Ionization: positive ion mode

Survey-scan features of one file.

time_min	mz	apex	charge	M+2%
15.26	593.843	5.5e2	-	-
15.26	641.259	3.9e2	1	-
15.26	502.352	3.8e2	1	-
15.27	594.268	7.1e3	1	7
15.27	519.368	3.4e2	1	15
15.27	663.398	2.6e2	1	-
15.27	790.445	2.5e2	-	-
15.27	863.545	2.5e2	-	-
15.28	593.240	1.0e4	-	-
15.28	801.461	3.3e3	1	15
15.28	796.508	3.1e3	1	18
15.28	501.347	1.1e3	-	-
15.28	817.440	8.9e2	1	31
15.28	625.260	4.3e2	1	-
15.29	592.256	2.0e3	-	-
15.29	657.256	2.9e2	-	-
15.30	770.460	2.5e2	-	-
15.30	804.482	2.4e2	-	-
15.31	757.401	2.5e2	-	-
15.31	775.420	2.3e2	1	-
15.35	780.513	3.5e2	1	-
15.37	799.461	5.8e2	-	-
15.37	1005.564	2.8e2	1	27
15.38	815.479	5.5e3	1	16
15.38	810.523	3.4e3	1	17
15.38	831.459	9.3e2	1	24
15.38	838.557	6.9e2	1	21
15.38	613.438	5.2e2	1	31
15.38	789.440	4.9e2	-	-
15.39	893.561	3.0e2	1	35
15.41	625.439	2.6e2	1	-
15.43	625.434	2.5e2	-	-
15.44	799.443	5.6e2	-	-
15.44	271.268	2.7e2	1	-
15.45	806.522	3.6e2	-	-
15.46	783.454	2.1e3	-	-
15.46	822.515	4.0e2	-	-
15.46	757.404	2.4e2	1	-
15.49	821.489	2.7e2	-	-
15.50	782.554	5.6e2	-	-
15.50	803.477	4.8e2	-	-
15.50	620.251	2.4e2	-	-
15.51	798.521	3.5e2	-	-
15.52	804.493	2.7e2	-	-
15.54	773.504	9.8e2	1	18
15.55	768.546	6.7e2	1	-
15.55	985.554	3.0e2	1	27
15.56	589.472	6.3e2	1	-
15.56	618.415	2.7e2	1	-
15.56	633.404	2.6e2	1	-
15.57	599.406	4.4e2	-	-
15.58	600.408	6.3e2	-	-
15.58	601.419	4.2e2	1	-
15.58	789.473	3.0e2	-	-
15.59	617.411	6.5e2	-	-
15.59	796.539	3.1e2	-	-
15.61	822.526	4.7e2	1	-
15.62	827.482	7.5e2	1	19
15.62	615.486	7.4e2	-	-
15.62	794.558	5.5e2	1	-
15.64	723.327	3.7e2	-	-
15.65	616.490	3.1e2	-	-
15.66	798.522	2.8e3	1	26
15.66	819.454	8.6e2	1	-
15.66	735.380	2.7e2	1	30
15.66	647.403	2.4e2	1	-
15.66	763.482	2.3e2	-	-
15.67	803.477	3.5e3	1	19
15.67	503.361	6.9e2	1	-
15.67	745.476	5.0e2	1	38
15.67	826.551	4.5e2	-	-
15.67	583.423	4.4e2	-	-
15.67	601.432	4.0e2	1	-
15.67	717.407	3.0e2	1	-
15.67	842.547	2.3e2	-	-
15.68	669.278	3.4e3	1	14
15.68	668.273	5.5e2	-	-
15.68	730.427	2.6e2	-	-
15.70	801.479	5.7e2	-	-
15.71	993.561	4.8e2	1	20
15.71	821.475	3.7e2	-	-
15.71	816.518	2.5e2	-	-
15.72	988.607	2.9e2	1	23
15.74	637.253	3.0e3	1	17
15.74	796.528	3.4e2	-	-
15.75	783.553	2.8e2	-	-
15.75	806.501	2.5e2	-	-
15.76	585.439	1.0e3	1	13
15.76	787.483	9.5e2	1	-
15.76	747.488	4.0e2	1	21
15.77	780.508	2.5e2	-	-
15.79	812.526	6.3e2	-	-
15.79	811.494	2.8e2	-	-
15.80	803.449	5.3e2	-	-
15.80	804.466	3.1e2	-	-
15.81	868.561	2.8e2	1	-
15.81	838.552	5.3e2	1	32
15.81	744.430	2.8e2	1	-
15.82	824.537	6.1e3	1	18
15.82	845.469	1.4e3	1	-
